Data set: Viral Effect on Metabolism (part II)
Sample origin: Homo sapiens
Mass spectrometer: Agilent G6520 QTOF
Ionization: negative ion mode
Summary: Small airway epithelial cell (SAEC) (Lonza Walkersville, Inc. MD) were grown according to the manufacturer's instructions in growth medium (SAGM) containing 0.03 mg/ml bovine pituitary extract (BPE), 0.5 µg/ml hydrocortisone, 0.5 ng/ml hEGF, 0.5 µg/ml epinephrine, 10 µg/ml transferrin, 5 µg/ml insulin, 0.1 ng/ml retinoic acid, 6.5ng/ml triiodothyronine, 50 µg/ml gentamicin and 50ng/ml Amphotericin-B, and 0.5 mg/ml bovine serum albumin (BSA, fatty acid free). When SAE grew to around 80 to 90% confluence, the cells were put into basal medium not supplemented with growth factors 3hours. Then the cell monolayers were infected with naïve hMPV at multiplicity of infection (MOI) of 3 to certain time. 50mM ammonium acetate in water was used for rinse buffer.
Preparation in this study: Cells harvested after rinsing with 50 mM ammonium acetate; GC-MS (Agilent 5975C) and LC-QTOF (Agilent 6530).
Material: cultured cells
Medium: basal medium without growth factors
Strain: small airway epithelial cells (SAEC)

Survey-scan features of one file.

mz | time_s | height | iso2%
156.954 | 424 | 2.0e3 | -
269.045 | 425 | 2.8e3 | -
195.078 | 425 | 2.5e3 | -
365.263 | 426 | 2.0e3 | -
287.099 | 427 | 3.1e3 | -
174.059 | 427 | 1.9e3 | -
754.459 | 428 | 2.2e3 | -
250.056 | 428 | 1.8e3 | -
509.204 | 429 | 2.3e3 | -
244.986 | 429 | 2.2e3 | -
339.043 | 429 | 1.9e3 | -
339.200 | 430 | 2.5e3 | -
291.110 | 432 | 2.0e3 | -
307.166 | 432 | 1.8e3 | -
275.105 | 433 | 2.4e3 | -
229.052 | 433 | 2.1e3 | -
157.085 | 434 | 2.1e3 | -
366.080 | 435 | 2.9e3 | -
250.051 | 435 | 1.9e3 | -
315.251 | 436 | 2.1e3 | -
480.975 | 438 | 2.0e3 | -
265.018 | 438 | 1.9e3 | -
365.259 | 439 | 1.9e3 | -
271.228 | 440 | 2.4e3 | -
285.197 | 441 | 2.2e3 | -
205.052 | 442 | 2.7e3 | -
330.112 | 444 | 3.0e3 | -
445.058 | 445 | 2.6e3 | -
285.262 | 446 | 1.8e3 | -
323.211 | 446 | 1.7e3 | -
358.079 | 447 | 4.4e3 | -
140.033 | 447 | 2.1e3 | -
294.981 | 447 | 1.7e3 | -
384.142 | 448 | 2.4e3 | -
385.125 | 450 | 2.4e3 | -
121.030 | 451 | 4.2e3 | -
230.042 | 451 | 1.9e3 | -
236.061 | 452 | 3.4e3 | -
117.058 | 452 | 2.1e3 | -
398.078 | 452 | 2.0e3 | -
273.081 | 453 | 2.9e3 | -
229.048 | 453 | 2.6e3 | -
548.115 | 453 | 2.2e3 | -
265.022 | 453 | 2.1e3 | -
250.055 | 453 | 2.0e3 | -
200.055 | 453 | 2.0e3 | -
339.046 | 454 | 2.3e3 | -
339.196 | 454 | 2.0e3 | -
178.055 | 454 | 1.8e3 | -
307.163 | 455 | 1.8e3 | -
270.943 | 455 | 1.7e3 | -
512.145 | 456 | 3.3e3 | -
195.079 | 456 | 2.6e3 | -
310.071 | 456 | 1.8e3 | -
415.111 | 457 | 2.5e3 | -
319.026 | 457 | 2.0e3 | -
945.210 | 458 | 2.1e3 | -
274.010 | 458 | 1.8e3 | -
344.992 | 459 | 3.4e3 | -
534.129 | 459 | 2.6e3 | -
158.084 | 459 | 1.7e3 | -
269.244 | 460 | 3.0e3 | -
205.051 | 460 | 2.7e3 | -
365.260 | 460 | 1.9e3 | -
989.175 | 460 | 1.8e3 | -
693.177 | 461 | 4.5e3 | -
229.053 | 461 | 2.4e3 | -
653.073 | 462 | 4.4e3 | -
358.130 | 462 | 3.9e3 | -
777.159 | 462 | 3.3e3 | -
214.049 | 462 | 3.3e3 | -
494.968 | 462 | 3.0e3 | -
366.079 | 463 | 4.4e3 | -
417.097 | 463 | 4.4e3 | -
294.068 | 463 | 3.3e3 | -
967.184 | 463 | 2.6e3 | -
693.066 | 463 | 2.4e3 | -
275.104 | 463 | 2.2e3 | -
251.075 | 463 | 2.0e3 | -
213.053 | 463 | 2.0e3 | -
440.137 | 463 | 1.9e3 | -
462.115 | 463 | 1.7e3 | -
299.097 | 464 | 4.2e3 | -
150.018 | 464 | 2.5e3 | -
222.037 | 464 | 2.0e3 | -
462.119 | 464 | 1.9e3 | -
631.090 | 465 | 4.7e3 | -
569.004 | 465 | 4.3e3 | -
490.164 | 465 | 3.7e3 | -
411.085 | 465 | 2.7e3 | -
821.125 | 465 | 2.7e3 | -
439.078 | 465 | 2.5e3 | -
291.101 | 465 | 2.3e3 | -
355.011 | 466 | 3.6e3 | -
250.051 | 466 | 2.6e3 | -
185.153 | 466 | 2.1e3 | -
587.106 | 466 | 2.0e3 | -
799.141 | 467 | 3.5e3 | -
137.034 | 467 | 2.8e3 | -
923.229 | 467 | 2.1e3 | -
339.051 | 468 | 2.8e3 | -
308.086 | 468 | 2.6e3 | -
608.997 | 468 | 2.5e3 | -
323.112 | 469 | 4.0e3 | -
144.995 | 469 | 3.3e3 | -
531.186 | 469 | 2.2e3 | -
316.105 | 469 | 2.0e3 | -
556.112 | 469 | 1.9e3 | -
413.053 | 470 | 3.7e3 | -
129.051 | 470 | 2.5e3 | -
759.038 | 470 | 2.2e3 | -
126.018 | 470 | 1.7e3 | -
322.207 | 471 | 2.4e3 | -
477.117 | 471 | 2.3e3 | -
534.142 | 472 | 2.1e3 | -
290.069 | 472 | 1.9e3 | -
113.033 | 472 | 1.9e3 | -
222.033 | 472 | 1.8e3 | -
517.158 | 473 | 2.3e3 | -
216.044 | 473 | 2.2e3 | -
398.072 | 473 | 1.8e3 | -
419.084 | 474 | 5.1e3 | -
279.057 | 474 | 4.6e3 | -
236.061 | 474 | 3.8e3 | -
253.023 | 474 | 2.7e3 | -
244.986 | 474 | 2.2e3 | -
425.112 | 474 | 2.2e3 | -
469.093 | 474 | 2.1e3 | -
174.106 | 474 | 2.0e3 | -
418.965 | 475 | 3.9e3 | -
549.183 | 475 | 3.2e3 | -
406.071 | 475 | 2.9e3 | -
387.047 | 475 | 2.7e3 | -
104.036 | 475 | 2.2e3 | -
339.198 | 475 | 2.2e3 | -
316.051 | 475 | 2.1e3 | -
164.979 | 475 | 2.0e3 | -
391.072 | 476 | 3.8e3 | -
363.138 | 476 | 3.0e3 | -
484.936 | 476 | 2.8e3 | -
115.025 | 476 | 2.3e3 | -
491.076 | 476 | 2.0e3 | -
461.125 | 476 | 1.9e3 | -
310.077 | 477 | 2.1e3 | -
282.006 | 477 | 2.0e3 | -
405.070 | 478 | 4.1e3 | -
301.093 | 478 | 3.3e3 | -
301.043 | 478 | 3.2e3 | -
228.932 | 478 | 2.6e3 | -
307.007 | 478 | 2.4e3 | -
430.986 | 478 | 2.4e3 | -
327.018 | 478 | 2.2e3 | -
437.011 | 478 | 2.0e3 | -
288.984 | 478 | 1.9e3 | -
535.166 | 479 | 3.8e3 | -
194.988 | 479 | 2.9e3 | -
258.986 | 479 | 2.1e3 | -
236.064 | 480 | 4.0e3 | -
286.975 | 480 | 3.2e3 | -
270.945 | 480 | 2.3e3 | -
415.106 | 480 | 2.0e3 | -
421.080 | 480 | 1.9e3 | -
94.981 | 480 | 1.8e3 | -
328.983 | 481 | 4.5e3 | -
393.054 | 481 | 4.1e3 | -
339.053 | 481 | 3.3e3 | -
415.035 | 481 | 3.2e3 | -
204.971 | 481 | 3.1e3 | -
178.057 | 481 | 2.1e3 | -
254.961 | 481 | 2.0e3 | -
521.000 | 481 | 1.9e3 | -
231.985 | 481 | 1.9e3 | -
352.941 | 481 | 1.8e3 | -
223.020 | 482 | 5.1e3 | -
195.085 | 482 | 4.3e3 | -
294.903 | 482 | 3.0e3 | -
436.930 | 482 | 2.4e3 | -
226.999 | 482 | 2.3e3 | -
156.956 | 482 | 2.0e3 | -
258.054 | 483 | 3.7e3 | -
345.089 | 483 | 3.2e3 | -
370.958 | 483 | 2.6e3 | -
153.028 | 483 | 1.9e3 | -
347.158 | 484 | 1.9e3 | -
429.026 | 484 | 1.8e3 | -
305.022 | 485 | 5.2e3 | -
255.106 | 485 | 3.8e3 | -
352.858 | 485 | 3.0e3 | -
201.033 | 485 | 2.4e3 | -
258.989 | 485 | 1.9e3 | -
327.012 | 485 | 1.9e3 | -
198.966 | 486 | 3.7e3 | -
275.037 | 486 | 2.4e3 | -
388.926 | 486 | 2.0e3 | -
282.963 | 486 | 2.0e3 | -
231.061 | 487 | 4.3e3 | -
193.008 | 487 | 3.3e3 | -
220.066 | 487 | 2.0e3 | -
322.956 | 487 | 1.7e3 | -
248.047 | 488 | 2.6e3 | -
234.003 | 488 | 2.6e3 | -
388.132 | 488 | 2.2e3 | -
323.206 | 488 | 1.9e3 | -
315.110 | 488 | 1.9e3 | -
386.823 | 488 | 1.8e3 | -
304.935 | 488 | 1.8e3 | -
99.006 | 488 | 1.8e3 | -
530.969 | 488 | 1.7e3 | -
410.985 | 489 | 3.1e3 | -
427.122 | 489 | 2.6e3 | -
148.983 | 489 | 2.3e3 | -
161.995 | 489 | 2.2e3 | -
222.934 | 489 | 2.1e3 | -
471.002 | 489 | 1.9e3 | -
228.929 | 489 | 1.7e3 | -
152.939 | 490 | 2.6e3 | -
794.953 | 490 | 1.8e3 | -
246.898 | 491 | 3.2e3 | -
263.041 | 491 | 2.8e3 | -
222.937 | 491 | 2.1e3 | -
485.082 | 492 | 2.1e3 | -
388.820 | 492 | 1.9e3 | -
233.002 | 493 | 4.6e3 | -
337.233 | 493 | 3.1e3 | -
265.027 | 494 | 3.0e3 | -
275.047 | 494 | 2.6e3 | -
462.988 | 494 | 2.3e3 | -
214.034 | 495 | 2.2e3 | -
347.152 | 495 | 1.8e3 | -
480.960 | 496 | 3.1e3 | -
393.066 | 496 | 1.9e3 | -
304.938 | 496 | 1.7e3 | -
422.995 | 497 | 4.5e3 | -
405.045 | 497 | 2.4e3 | -
482.952 | 497 | 1.9e3 | -
518.176 | 497 | 1.8e3 | -
525.223 | 497 | 1.7e3 | -
371.083 | 498 | 4.4e3 | -
435.118 | 498 | 2.7e3 | -
1030.013 | 498 | 2.1e3 | -
549.189 | 498 | 2.0e3 | -
493.119 | 498 | 1.7e3 | -
424.992 | 499 | 2.2e3 | -
359.024 | 500 | 3.2e3 | -
337.232 | 500 | 3.0e3 | -
527.135 | 500 | 2.0e3 | -
425.059 | 500 | 1.9e3 | -
644.965 | 500 | 1.8e3 | -
235.055 | 501 | 5.7e3 | -
381.066 | 501 | 3.0e3 | -
401.020 | 501 | 3.0e3 | -
436.124 | 501 | 2.4e3 | -
414.980 | 501 | 2.4e3 | -
419.075 | 502 | 2.6e3 | -
248.043 | 502 | 2.6e3 | -
507.061 | 502 | 2.5e3 | -
391.126 | 502 | 2.4e3 | -
318.041 | 502 | 2.4e3 | -
388.818 | 502 | 2.0e3 | -
262.068 | 502 | 1.9e3 | -
491.144 | 502 | 1.7e3 | -
364.115 | 503 | 4.2e3 | -
625.117 | 504 | 2.5e3 | -
663.093 | 504 | 1.9e3 | -
683.075 | 504 | 1.9e3 | -
399.033 | 505 | 2.9e3 | -
458.974 | 505 | 2.8e3 | -
265.029 | 505 | 2.4e3 | -
921.175 | 507 | 1.7e3 | -
541.140 | 508 | 4.3e3 | -
520.158 | 508 | 3.1e3 | -
435.122 | 508 | 2.7e3 | -
601.151 | 508 | 2.3e3 | -
281.096 | 508 | 1.7e3 | -
350.107 | 508 | 1.7e3 | -
661.097 | 509 | 3.7e3 | -
603.137 | 509 | 2.5e3 | -
732.186 | 509 | 1.9e3 | -
661.166 | 509 | 1.9e3 | -
433.183 | 510 | 3.3e3 | -
483.098 | 510 | 3.3e3 | -
837.191 | 510 | 3.2e3 | 53
472.100 | 510 | 3.0e3 | -
391.129 | 510 | 1.9e3 | -
719.055 | 511 | 2.2e3 | -
423.077 | 512 | 4.9e3 | -
411.201 | 512 | 3.7e3 | -
649.301 | 513 | 3.4e3 | -
779.233 | 513 | 3.1e3 | -
379.048 | 513 | 2.7e3 | -
578.114 | 513 | 2.3e3 | -
335.068 | 513 | 1.8e3 | -
895.150 | 513 | 1.8e3 | -
635.069 | 514 | 4.1e3 | -
674.221 | 514 | 2.8e3 | -
695.014 | 515 | 2.3e3 | -
1136.251 | 515 | 2.1e3 | -
579.149 | 516 | 4.5e3 | -
729.239 | 516 | 2.0e3 | -
248.046 | 518 | 2.5e3 | -
402.101 | 518 | 2.5e3 | -
521.150 | 519 | 2.4e3 | -
275.050 | 519 | 2.2e3 | -
335.060 | 519 | 1.8e3 | -
322.080 | 519 | 1.7e3 | -
637.075 | 520 | 3.3e3 | -
342.080 | 521 | 2.2e3 | -
194.989 | 521 | 1.8e3 | -
394.983 | 522 | 2.8e3 | -
459.052 | 523 | 2.1e3 | -
214.039 | 524 | 2.0e3 | -
527.136 | 525 | 1.9e3 | -
480.964 | 527 | 1.8e3 | -
214.045 | 528 | 2.4e3 | -
322.079 | 528 | 2.1e3 | -
527.126 | 529 | 1.9e3 | -
359.023 | 531 | 2.6e3 | -
353.132 | 532 | 1.8e3 | -
193.006 | 532 | 1.8e3 | -
695.018 | 533 | 2.5e3 | -
337.049 | 534 | 1.9e3 | -
285.047 | 537 | 2.1e3 | -
527.135 | 537 | 2.0e3 | -
520.166 | 537 | 2.0e3 | -
235.056 | 538 | 4.6e3 | -
693.027 | 538 | 2.2e3 | -
388.822 | 538 | 2.1e3 | -
446.073 | 538 | 2.0e3 | -
411.972 | 540 | 1.7e3 | -
494.967 | 542 | 1.7e3 | -
394.981 | 543 | 2.2e3 | -
434.946 | 544 | 3.4e3 | -
235.061 | 545 | 4.5e3 | -
520.160 | 545 | 2.1e3 | -
579.171 | 546 | 2.6e3 | -
210.041 | 546 | 2.0e3 | -
990.089 | 548 | 1.8e3 | -
365.261 | 548 | 1.7e3 | -
432.948 | 549 | 3.1e3 | -
435.004 | 549 | 1.9e3 | -
494.964 | 549 | 1.7e3 | -
269.243 | 550 | 2.4e3 | -
386.821 | 551 | 1.8e3 | -
368.981 | 552 | 2.1e3 | -
1166.958 | 555 | 2.3e3 | -
734.999 | 555 | 2.0e3 | -
1047.044 | 556 | 2.7e3 | -
118.970 | 557 | 2.9e3 | -
131.082 | 557 | 2.5e3 | -
518.185 | 557 | 1.8e3 | -
318.039 | 558 | 2.7e3 | -
932.130 | 560 | 2.8e3 | -
150.886 | 560 | 2.4e3 | -
378.983 | 561 | 1.7e3 | -
235.055 | 562 | 4.3e3 | -
1107.001 | 562 | 3.0e3 | -
353.176 | 562 | 1.8e3 | -
194.988 | 563 | 2.1e3 | -
269.246 | 563 | 2.1e3 | -
1164.960 | 564 | 2.2e3 | -
492.905 | 564 | 2.2e3 | -
644.797 | 564 | 1.8e3 | -
94.925 | 565 | 4.5e3 | -
992.086 | 565 | 2.4e3 | -
844.926 | 565 | 2.1e3 | -
518.191 | 565 | 1.9e3 | -
790.958 | 566 | 4.6e3 | -
263.055 | 566 | 4.2e3 | -
846.920 | 568 | 3.6e3 | -
1051.041 | 569 | 3.6e3 | -
525.229 | 569 | 3.2e3 | -
586.839 | 569 | 3.0e3 | -
547.214 | 569 | 2.5e3 | -
1108.998 | 569 | 2.4e3 | -
262.064 | 569 | 1.9e3 | -
486.896 | 569 | 1.8e3 | -
235.058 | 570 | 4.2e3 | -
848.917 | 570 | 3.1e3 | -
270.797 | 570 | 1.8e3 | -
964.834 | 570 | 1.7e3 | -
530.877 | 571 | 3.8e3 | -
289.076 | 571 | 2.7e3 | -
528.880 | 572 | 5.7e3 | -
935.123 | 572 | 4.7e3 | -
268.800 | 572 | 2.7e3 | -
132.868 | 572 | 1.8e3 | -
993.081 | 573 | 4.4e3 | -
1049.042 | 573 | 4.2e3 | -
164.836 | 573 | 3.3e3 | -
904.879 | 573 | 2.0e3 | -
325.025 | 573 | 2.0e3 | -
730.007 | 573 | 1.9e3 | -
1192.211 | 573 | 1.9e3 | -
786.964 | 574 | 3.8e3 | -
411.968 | 574 | 2.6e3 | -
266.803 | 574 | 2.0e3 | -
172.831 | 574 | 1.8e3 | -
989.086 | 575 | 4.7e3 | -
356.007 | 575 | 3.5e3 | -
413.966 | 575 | 2.5e3 | -
